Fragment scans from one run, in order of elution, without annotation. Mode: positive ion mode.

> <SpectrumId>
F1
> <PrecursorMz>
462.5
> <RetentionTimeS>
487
#mz	intensity
251.9	39
250.9	196
228.9	23
223.9	38
222.9	238
210.9	37
183.0	34
179.0	20
178.0	168
116.3	27
111.4	35
110.4	1000
95.5	71
93.5	40
86.6	59
84.6	31
83.6	44
70.7	179
END

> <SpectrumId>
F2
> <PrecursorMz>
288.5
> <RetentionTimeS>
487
#mz	intensity
222.9	106
179.0	21
178.0	173
138.2	23
116.3	211
111.4	53
110.4	1000
95.5	68
93.5	71
86.6	150
83.6	104
82.6	28
81.6	33
71.7	40
70.7	769
56.8	55
END

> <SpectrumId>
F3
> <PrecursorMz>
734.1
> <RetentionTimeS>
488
#mz	intensity
517.3	220
516.2	1000
397.7	257
369.4	66
284.9	50
283.9	366
255.9	47
213.9	78
186.0	167
155.1	416
141.2	206
127.3	518
102.4	116
87.6	58
86.6	304
72.7	302
71.7	51
70.7	882
END

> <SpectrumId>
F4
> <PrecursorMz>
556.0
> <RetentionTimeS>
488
#mz	intensity
556.0	253
441.2	117
343.2	117
326.1	71
325.1	314
309.0	72
244.9	59
229.9	108
228.9	1000
211.9	365
210.9	279
184.0	52
183.0	160
167.0	97
125.3	83
87.6	142
86.6	148
70.7	671
END

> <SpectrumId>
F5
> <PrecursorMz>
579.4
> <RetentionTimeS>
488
#mz	intensity
579.4	96
462.5	55
326.1	218
251.9	52
250.9	475
228.9	48
223.9	37
222.9	323
211.9	40
210.9	455
183.0	162
178.0	320
116.3	225
111.4	60
110.4	1000
95.5	112
86.6	109
70.7	426
END

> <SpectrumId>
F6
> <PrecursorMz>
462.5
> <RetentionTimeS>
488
#mz	intensity
251.9	31
250.9	209
228.9	34
222.9	232
210.9	27
183.0	25
178.0	177
120.3	34
111.4	65
110.4	1000
95.5	111
93.5	62
86.6	80
84.6	43
83.6	63
82.6	43
72.7	30
70.7	167
END

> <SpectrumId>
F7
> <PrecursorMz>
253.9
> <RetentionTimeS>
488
#mz	intensity
218.9	161
169.0	300
143.1	248
136.2	191
125.3	248
124.3	213
120.3	261
116.3	200
110.4	396
101.4	178
95.5	200
86.6	282
82.6	174
82.6	161
72.7	396
70.7	1000
69.7	204
55.8	352
END

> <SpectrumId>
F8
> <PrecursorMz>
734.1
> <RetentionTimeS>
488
#mz	intensity
614.1	49
517.3	239
516.2	1000
398.7	51
397.7	236
369.4	88
284.9	60
283.9	283
213.9	60
186.0	123
169.0	57
155.1	426
141.2	96
127.3	343
102.4	65
86.6	236
72.7	193
70.7	736
END

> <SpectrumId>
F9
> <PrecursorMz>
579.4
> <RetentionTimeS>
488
#mz	intensity
579.4	125
462.5	56
327.2	81
326.1	492
251.9	131
250.9	1000
228.9	76
223.9	63
222.9	620
211.9	87
210.9	879
183.0	223
178.0	234
116.3	221
110.4	730
95.5	76
86.6	69
70.7	249
END

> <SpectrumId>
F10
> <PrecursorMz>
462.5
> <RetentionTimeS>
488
#mz	intensity
462.5	22
250.9	204
228.9	45
223.9	21
222.9	255
210.9	42
183.0	74
178.0	184
138.2	21
111.4	49
110.4	1000
95.5	49
93.5	33
86.6	70
84.6	21
83.6	33
71.7	29
70.7	171
END

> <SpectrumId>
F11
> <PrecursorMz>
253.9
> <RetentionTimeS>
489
#mz	intensity
177.0	168
169.0	276
159.1	177
141.2	211
132.2	259
125.3	366
110.3	159
105.4	177
87.6	228
86.6	194
84.6	155
80.6	168
73.7	211
70.7	1000
69.7	168
68.7	246
68.7	172
57.8	220
END

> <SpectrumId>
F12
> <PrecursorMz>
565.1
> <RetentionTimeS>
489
#mz	intensity
360.3	55
316.0	30
229.9	118
228.9	1000
202.9	128
185.0	125
175.0	40
141.2	31
130.3	134
112.4	40
104.4	205
98.5	26
86.6	24
84.6	29
74.7	127
70.7	490
61.8	39
56.8	102
END

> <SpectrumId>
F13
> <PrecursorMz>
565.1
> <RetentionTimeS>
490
#mz	intensity
360.3	30
316.0	32
229.9	107
228.9	1000
202.9	130
185.0	98
175.0	27
130.3	53
104.4	209
74.7	48
70.7	201
56.8	34
END

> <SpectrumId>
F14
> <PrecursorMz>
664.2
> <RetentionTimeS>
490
#mz	intensity
662.2	86
563.0	40
491.8	34
490.8	133
415.9	28
392.6	60
387.6	37
267.9	123
245.9	115
244.9	841
216.9	172
171.0	35
141.2	30
120.3	82
115.4	27
72.7	142
71.7	37
70.7	1000
END

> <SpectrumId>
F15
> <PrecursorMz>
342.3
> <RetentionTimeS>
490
#mz	intensity
244.9	21
242.9	24
229.9	34
228.9	472
214.9	27
212.9	36
210.9	64
184.0	23
183.0	219
86.6	351
84.6	24
72.7	33
71.7	66
70.7	1000
END

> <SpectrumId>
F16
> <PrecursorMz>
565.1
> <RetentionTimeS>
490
#mz	intensity
360.3	46
316.0	45
229.9	142
228.9	1000
202.9	128
185.0	130
175.0	38
130.3	61
104.4	219
74.7	46
70.7	217
56.8	25
END

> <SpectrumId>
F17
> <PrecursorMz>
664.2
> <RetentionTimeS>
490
#mz	intensity
662.2	34
563.0	32
491.8	57
490.8	178
415.9	30
392.6	44
387.6	40
267.9	119
245.9	121
244.9	1000
216.9	195
171.0	46
143.2	42
141.2	42
120.3	99
72.7	163
71.7	53
70.7	999
END

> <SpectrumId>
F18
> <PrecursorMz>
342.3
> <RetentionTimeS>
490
#mz	intensity
242.9	27
229.9	50
228.9	462
214.9	26
212.9	35
210.9	64
184.0	24
183.0	167
116.3	21
86.6	384
72.7	37
71.7	36
70.7	1000
END

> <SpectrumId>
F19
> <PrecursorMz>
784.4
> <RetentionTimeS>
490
#mz	intensity
577.3	73
412.8	101
411.8	565
383.5	129
366.4	130
229.9	214
203.9	106
202.9	1000
196.9	203
159.1	164
137.2	55
136.2	541
119.3	76
88.5	88
86.6	341
84.6	63
70.7	977
70.7	93
END

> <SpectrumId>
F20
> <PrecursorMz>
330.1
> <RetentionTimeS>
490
#mz	intensity
224.9	44
196.9	27
169.0	25
152.1	23
143.2	52
141.2	50
120.8	41
120.3	102
116.3	37
110.4	47
103.4	48
86.6	68
84.6	34
72.7	215
71.7	41
70.7	1000
57.8	22
55.8	39
END

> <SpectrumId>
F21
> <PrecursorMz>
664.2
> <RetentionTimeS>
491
#mz	intensity
662.2	24
563.0	22
491.8	34
490.8	119
415.9	25
387.6	21
267.9	123
245.9	111
244.9	145
244.9	1000
217.9	22
216.9	160
171.0	55
143.2	27
120.3	37
72.7	61
70.7	400
END

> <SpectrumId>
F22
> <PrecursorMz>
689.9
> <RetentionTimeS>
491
#mz	intensity
456.4	54
428.1	38
357.3	55
356.3	274
329.1	54
243.9	36
242.9	355
230.9	104
229.9	928
214.9	95
185.0	27
133.2	32
102.4	102
87.6	51
86.6	1000
84.6	46
72.7	42
70.7	496
END

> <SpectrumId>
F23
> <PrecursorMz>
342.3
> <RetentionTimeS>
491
#mz	intensity
243.9	24
242.9	131
229.9	42
229.9	35
228.9	426
214.9	84
212.9	37
210.9	26
199.0	20
185.0	21
183.0	101
133.2	43
87.6	27
87.6	24
86.6	463
84.6	33
72.7	88
70.7	1000
END

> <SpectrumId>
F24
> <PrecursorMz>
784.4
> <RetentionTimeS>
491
#mz	intensity
577.3	66
548.8	58
412.8	126
411.8	394
383.5	124
366.4	80
229.9	202
203.9	106
202.9	1000
196.9	237
159.1	98
136.2	475
119.3	64
88.5	95
86.6	261
84.6	125
70.7	663
70.7	94
END

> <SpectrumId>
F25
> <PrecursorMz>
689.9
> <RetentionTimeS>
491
#mz	intensity
456.4	36
357.3	22
356.3	130
329.1	30
243.9	31
242.9	248
230.9	95
229.9	1000
214.9	58
212.9	27
185.0	22
133.2	23
102.4	32
86.6	308
70.7	128
END

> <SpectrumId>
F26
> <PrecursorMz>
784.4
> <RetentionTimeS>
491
#mz	intensity
577.3	76
548.8	58
412.8	97
411.8	475
383.5	115
366.4	128
340.2	58
229.9	139
203.9	103
202.9	1000
196.9	192
159.1	109
136.2	496
119.3	51
88.5	86
86.6	308
70.7	718
70.7	115
END

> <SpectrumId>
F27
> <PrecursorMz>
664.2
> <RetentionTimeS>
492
#mz	intensity
491.8	23
490.8	80
415.9	21
392.6	20
387.6	29
316.1	22
268.9	25
267.9	204
245.9	26
245.9	155
244.9	1000
217.9	24
216.9	197
171.0	45
143.2	30
120.3	43
72.7	55
70.7	444
END

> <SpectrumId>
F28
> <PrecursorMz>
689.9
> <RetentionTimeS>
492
#mz	intensity
456.4	32
357.3	29
356.3	185
329.1	31
243.9	41
242.9	315
230.9	102
229.9	1000
214.9	118
212.9	21
212.9	45
185.0	32
133.2	37
102.4	95
87.6	52
86.6	799
72.7	43
70.7	316
END

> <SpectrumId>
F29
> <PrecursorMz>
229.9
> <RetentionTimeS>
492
#mz	intensity
224.5	39
210.9	130
194.9	104
185.9	1000
182.0	55
170.0	101
168.0	46
144.1	287
141.2	113
132.2	120
116.3	294
89.5	58
86.6	104
84.6	205
72.7	55
71.7	84
70.7	663
69.7	89
END

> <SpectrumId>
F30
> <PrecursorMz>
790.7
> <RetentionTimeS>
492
#mz	intensity
559.0	251
558.0	1000
409.8	66
308.1	70
247.9	59
200.0	144
183.0	154
167.1	70
155.1	79
147.1	121
141.2	60
130.2	91
126.3	117
98.5	169
86.6	317
74.7	59
71.7	54
70.7	859
END

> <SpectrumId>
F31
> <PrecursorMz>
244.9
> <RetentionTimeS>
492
#mz	intensity
244.9	92
231.9	108
220.9	98
220.9	127
198.8	101
178.0	136
172.0	66
171.0	104
168.0	127
167.0	136
146.1	92
145.1	47
118.3	101
106.4	66
98.5	130
86.6	130
84.6	104
70.7	1000
END

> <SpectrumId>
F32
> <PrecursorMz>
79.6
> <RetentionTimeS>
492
#mz	intensity
79.6	290
79.6	26
66.2	33
64.7	1000
63.7	42
62.8	90
61.8	235
49.8	64
47.8	93
END

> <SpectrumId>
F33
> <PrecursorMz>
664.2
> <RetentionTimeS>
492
#mz	intensity
491.8	23
490.8	80
415.9	21
392.6	26
387.6	32
268.9	33
267.9	215
245.9	32
245.9	156
244.9	1000
217.9	28
216.9	220
171.0	52
143.2	33
120.3	47
72.7	63
71.7	25
70.7	504
END

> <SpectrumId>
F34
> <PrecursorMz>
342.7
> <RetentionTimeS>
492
#mz	intensity
242.9	65
228.9	75
215.9	22
214.9	177
212.9	26
183.0	27
133.2	24
102.4	58
87.6	44
87.6	32
86.6	731
84.6	22
72.7	96
71.7	51
70.7	1000
69.7	30
END

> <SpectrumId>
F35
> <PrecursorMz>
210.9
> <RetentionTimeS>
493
#mz	intensity
210.9	568
183.0	140
167.1	25
166.1	24
155.2	61
138.2	126
114.4	208
98.5	170
86.6	184
71.7	84
70.7	1000
END

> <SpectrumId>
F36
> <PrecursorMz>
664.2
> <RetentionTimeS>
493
#mz	intensity
491.8	24
490.8	85
415.9	25
392.6	25
387.6	34
316.1	25
268.9	32
267.9	219
245.9	31
245.9	177
244.9	1000
217.9	29
216.9	214
171.0	46
143.2	37
120.3	67
72.7	82
70.7	549
END

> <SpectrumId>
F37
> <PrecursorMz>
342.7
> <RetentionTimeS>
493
#mz	intensity
242.9	90
228.9	71
215.9	24
214.9	175
212.9	32
133.2	39
102.4	56
87.6	45
87.6	37
86.6	666
84.6	45
72.7	141
71.7	37
70.7	1000
END

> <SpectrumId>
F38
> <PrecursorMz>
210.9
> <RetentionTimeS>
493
#mz	intensity
210.9	581
184.0	33
183.0	99
167.1	24
155.2	42
154.1	45
138.2	75
115.4	31
114.4	168
98.5	217
86.6	219
72.7	43
71.7	50
70.7	1000
END

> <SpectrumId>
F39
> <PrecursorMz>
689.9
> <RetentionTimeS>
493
#mz	intensity
456.4	39
357.3	43
356.3	266
329.1	63
243.9	49
242.9	406
230.9	143
229.9	1000
214.9	69
212.9	26
185.0	31
133.2	21
102.4	45
86.6	403
70.7	147
END

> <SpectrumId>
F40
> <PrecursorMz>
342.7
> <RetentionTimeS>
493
#mz	intensity
242.9	103
229.9	26
228.9	100
215.9	25
214.9	174
212.9	24
102.4	46
87.6	45
87.6	26
86.6	680
84.6	28
72.7	114
71.7	35
70.7	1000
69.7	43
END

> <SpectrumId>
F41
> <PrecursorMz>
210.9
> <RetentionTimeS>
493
#mz	intensity
210.9	617
193.9	29
183.0	154
166.1	34
155.2	38
154.1	80
138.2	217
127.3	69
125.3	24
114.4	188
98.5	284
97.5	20
87.6	29
86.6	265
72.7	59
71.7	56
70.7	1000
END

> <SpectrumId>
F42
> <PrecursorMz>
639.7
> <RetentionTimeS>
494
#mz	intensity
391.6	39
315.1	75
314.1	450
296.0	27
244.9	42
216.9	31
216.9	120
210.9	55
186.0	23
183.0	31
181.0	47
126.3	23
110.4	21
98.5	28
86.6	166
84.6	84
72.7	29
70.7	1000
END

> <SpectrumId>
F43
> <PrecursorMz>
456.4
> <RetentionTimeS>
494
#mz	intensity
254.8	59
243.9	62
242.9	279
228.9	74
214.9	372
210.9	124
183.0	164
175.0	105
125.3	70
110.4	102
101.5	88
98.5	77
87.6	72
86.6	649
84.6	117
72.7	206
70.7	1000
69.7	77
END

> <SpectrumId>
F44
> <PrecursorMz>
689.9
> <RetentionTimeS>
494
#mz	intensity
456.4	35
428.1	23
357.3	52
356.3	294
329.1	61
243.9	44
242.9	465
230.9	156
229.9	1000
214.9	68
212.9	27
212.9	26
185.0	35
133.2	27
102.4	43
86.6	434
72.7	20
70.7	160
END

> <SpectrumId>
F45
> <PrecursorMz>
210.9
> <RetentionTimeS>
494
#mz	intensity
210.9	495
183.0	133
155.2	25
154.1	36
138.2	108
127.3	36
114.4	161
98.5	195
86.6	234
72.7	101
71.7	26
70.7	1000
END

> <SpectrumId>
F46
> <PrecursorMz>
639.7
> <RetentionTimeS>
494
#mz	intensity
428.0	27
391.6	29
315.1	59
314.1	574
296.0	26
244.9	31
228.9	26
216.9	34
216.9	142
210.9	36
183.0	46
181.0	31
120.3	22
102.4	23
86.6	197
84.6	47
71.7	41
70.7	1000
END

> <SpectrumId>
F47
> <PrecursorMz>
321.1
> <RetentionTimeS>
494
#mz	intensity
169.1	73
158.0	64
131.3	46
130.2	55
129.3	64
120.3	204
120.3	46
116.3	61
112.4	46
103.4	50
93.5	73
87.6	55
86.6	143
84.6	154
72.7	94
71.7	57
70.7	1000
69.7	52
END

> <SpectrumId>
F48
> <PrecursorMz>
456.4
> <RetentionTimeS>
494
#mz	intensity
349.2	70
312.0	48
310.0	37
243.9	44
242.9	136
215.9	66
214.9	178
130.3	79
130.2	55
117.3	44
110.4	41
102.4	49
86.6	596
84.6	187
83.6	60
72.7	103
70.7	1000
56.8	116
END

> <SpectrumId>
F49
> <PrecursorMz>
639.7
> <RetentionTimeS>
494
#mz	intensity
419.9	33
315.1	58
314.1	519
296.0	44
294.0	33
276.9	26
244.9	30
228.9	23
216.9	142
210.9	43
186.0	41
181.0	33
98.5	40
86.6	180
84.6	74
72.7	26
71.7	36
70.7	1000
END

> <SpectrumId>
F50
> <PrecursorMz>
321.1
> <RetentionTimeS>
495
#mz	intensity
181.0	57
147.2	68
145.1	79
130.2	78
130.2	89
120.3	104
111.4	48
110.4	70
104.4	110
103.4	69
87.6	101
86.6	155
84.6	107
80.6	68
77.6	61
71.7	106
70.7	1000
68.7	60
END

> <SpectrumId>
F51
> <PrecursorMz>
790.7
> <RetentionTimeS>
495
#mz	intensity
559.0	311
558.0	1000
308.1	71
247.9	42
229.9	55
227.9	60
200.0	83
183.0	114
170.0	42
155.1	74
147.1	82
141.2	52
130.2	74
126.3	53
98.5	114
86.6	201
84.6	71
70.7	583
END

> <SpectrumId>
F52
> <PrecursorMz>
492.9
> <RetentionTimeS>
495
#mz	intensity
262.9	34
234.9	113
229.9	130
228.9	1000
136.2	267
119.3	28
91.5	21
72.7	53
70.7	403
END

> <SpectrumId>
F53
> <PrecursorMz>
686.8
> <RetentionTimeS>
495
#mz	intensity
686.8	287
456.4	85
428.1	56
356.3	275
329.1	46
242.9	397
229.9	1000
214.9	113
212.9	24
212.9	32
185.0	28
133.2	31
102.4	131
86.6	925
84.6	29
72.7	39
70.7	421
69.7	28
END

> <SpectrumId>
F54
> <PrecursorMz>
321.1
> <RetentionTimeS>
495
#mz	intensity
181.0	65
166.0	49
160.1	131
132.7	54
130.2	89
116.3	53
114.8	59
110.4	59
107.4	64
102.4	77
86.6	105
84.6	50
83.6	139
81.6	49
72.7	171
71.7	146
70.7	1000
57.8	72
END

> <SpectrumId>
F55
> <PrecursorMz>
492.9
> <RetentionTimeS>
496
#mz	intensity
262.9	42
234.9	168
229.9	136
228.9	1000
136.2	197
72.7	34
70.7	297
END

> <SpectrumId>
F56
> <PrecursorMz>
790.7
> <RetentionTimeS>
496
#mz	intensity
560.0	59
559.0	270
558.0	1000
409.8	62
308.1	52
227.9	49
200.0	114
183.0	90
155.1	62
147.1	99
141.2	52
130.2	95
126.3	74
98.5	151
86.6	205
84.6	52
71.7	50
70.7	679
END

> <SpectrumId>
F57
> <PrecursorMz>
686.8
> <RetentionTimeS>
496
#mz	intensity
686.8	584
456.4	70
428.1	40
356.3	400
342.2	28
329.1	66
242.9	512
229.9	1000
214.9	96
212.9	27
185.0	47
150.1	26
133.2	31
102.4	95
86.6	932
84.6	28
72.7	48
70.7	503
END

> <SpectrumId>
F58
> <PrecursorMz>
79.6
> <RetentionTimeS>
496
#mz	intensity
79.6	373
65.7	22
65.7	27
64.7	1000
63.7	84
62.8	73
61.8	136
49.8	79
47.8	71
END

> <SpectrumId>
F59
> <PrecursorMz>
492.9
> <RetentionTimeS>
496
#mz	intensity
262.9	40
235.9	21
234.9	195
229.9	167
228.9	1000
137.2	23
136.2	240
119.3	27
91.5	24
72.7	49
70.7	388
END

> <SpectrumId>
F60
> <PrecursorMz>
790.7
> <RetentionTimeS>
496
#mz	intensity
560.0	44
559.0	285
558.0	1000
325.1	42
308.1	52
227.9	100
200.0	106
183.0	120
155.1	92
147.1	109
130.2	86
126.3	133
98.5	126
86.6	231
84.6	88
74.7	52
71.7	42
70.7	727
END

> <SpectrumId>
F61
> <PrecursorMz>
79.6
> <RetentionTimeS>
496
#mz	intensity
79.6	453
64.7	1000
63.7	68
62.7	32
61.8	198
51.8	35
49.8	144
47.8	74
END

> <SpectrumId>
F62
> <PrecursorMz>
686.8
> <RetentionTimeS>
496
#mz	intensity
686.8	623
554.9	35
456.4	78
356.3	344
342.2	43
329.1	30
242.9	312
229.9	1000
214.9	135
212.9	48
185.0	50
133.2	41
102.4	125
86.6	939
84.6	44
72.7	98
70.7	486
69.7	34
END

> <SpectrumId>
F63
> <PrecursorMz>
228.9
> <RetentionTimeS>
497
#mz	intensity
213.9	260
209.9	152
188.0	203
185.0	177
184.0	158
181.9	260
176.9	222
171.9	158
171.0	209
163.9	209
162.5	291
129.2	335
120.3	291
113.4	285
103.5	310
86.6	203
73.7	215
70.7	1000
END

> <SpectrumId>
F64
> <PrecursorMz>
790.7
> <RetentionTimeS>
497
#mz	intensity
559.0	368
558.0	1000
308.1	137
243.9	52
228.9	56
227.9	85
200.0	94
183.0	145
183.0	84
155.1	95
147.1	141
141.2	65
130.2	139
126.3	82
98.5	107
86.6	222
84.6	56
70.7	910
END

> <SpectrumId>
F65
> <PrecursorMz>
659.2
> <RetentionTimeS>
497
#mz	intensity
429.0	122
428.0	673
314.1	73
310.1	52
243.9	133
227.9	79
210.9	72
200.0	101
183.0	82
169.1	47
155.1	69
141.2	49
120.3	70
110.4	70
98.5	71
86.6	373
72.7	106
70.7	1000
END

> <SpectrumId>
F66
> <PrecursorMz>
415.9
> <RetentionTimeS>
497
#mz	intensity
319.0	65
211.9	204
198.9	78
196.9	65
168.0	90
143.2	128
140.1	66
136.2	175
120.3	172
96.5	72
91.5	123
88.5	97
87.6	98
86.6	665
84.6	85
84.6	105
72.7	145
70.7	1000
END

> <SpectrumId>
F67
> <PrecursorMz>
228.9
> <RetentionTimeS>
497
#mz	intensity
211.9	148
194.0	148
163.1	144
147.2	191
141.2	196
133.7	209
131.2	139
110.4	165
109.4	130
108.4	213
98.5	117
97.5	170
84.6	183
73.7	191
70.7	1000
69.7	191
61.8	191
57.8	191
END

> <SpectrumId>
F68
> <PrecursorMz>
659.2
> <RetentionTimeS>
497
#mz	intensity
429.0	146
428.0	512
325.1	80
314.1	62
243.9	91
228.9	52
227.9	82
216.9	65
210.9	45
199.9	93
183.0	55
120.3	70
110.4	60
98.5	67
86.6	334
72.7	55
71.7	56
70.7	1000
END

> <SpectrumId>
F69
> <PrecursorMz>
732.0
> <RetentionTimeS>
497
#mz	intensity
516.2	215
500.0	94
499.0	151
397.7	65
315.1	142
286.0	222
243.9	96
228.9	70
211.9	252
196.9	54
183.0	64
167.0	62
155.1	78
125.3	74
115.4	66
86.6	156
72.7	92
70.7	1000
END

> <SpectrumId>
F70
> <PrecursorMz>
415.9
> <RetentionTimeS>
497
#mz	intensity
211.9	105
210.9	76
175.0	90
155.1	83
143.2	76
136.2	91
127.3	197
125.3	86
120.3	121
116.3	192
110.4	80
110.4	87
91.5	75
87.6	93
86.6	465
72.7	210
70.7	1000
60.8	147
END

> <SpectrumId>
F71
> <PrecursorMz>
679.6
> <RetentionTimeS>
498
#mz	intensity
679.6	187
529.5	131
475.6	80
431.0	116
244.9	164
243.9	56
229.9	84
228.9	64
225.9	82
216.9	183
210.9	64
120.3	348
116.3	57
110.4	196
86.6	183
84.6	57
72.7	105
70.7	1000
END

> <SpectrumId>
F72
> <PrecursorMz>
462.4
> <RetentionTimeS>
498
#mz	intensity
360.3	37
229.9	109
228.9	1000
204.9	175
197.9	31
196.9	79
169.1	43
157.1	100
110.4	45
102.4	32
101.5	36
86.6	82
84.6	30
74.7	52
72.7	50
71.7	43
70.7	606
56.8	38
END

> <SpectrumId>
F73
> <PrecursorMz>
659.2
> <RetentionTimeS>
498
#mz	intensity
429.0	109
428.0	482
325.1	46
314.1	81
308.1	113
243.9	133
228.9	54
227.9	71
200.0	74
194.9	42
183.0	57
155.1	50
110.4	68
98.5	59
86.6	299
84.6	64
72.7	84
70.7	1000
END

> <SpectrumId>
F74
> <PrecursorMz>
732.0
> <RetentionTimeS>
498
#mz	intensity
516.2	158
500.0	82
499.0	281
315.1	149
286.0	236
229.9	76
228.9	119
211.9	302
210.9	78
196.9	122
183.0	92
167.0	80
155.1	92
144.2	77
102.4	107
86.6	461
72.7	128
70.7	1000
END

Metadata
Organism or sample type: Pseudomonas aeruginosa
Instrument: timsTOF Pro
Material: bacterial cell pellet
Medium: LB medium
Time: grown to OD600 about 2
Extract: methanol
Method: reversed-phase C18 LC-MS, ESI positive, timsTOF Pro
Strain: isolate MHH16050
Project: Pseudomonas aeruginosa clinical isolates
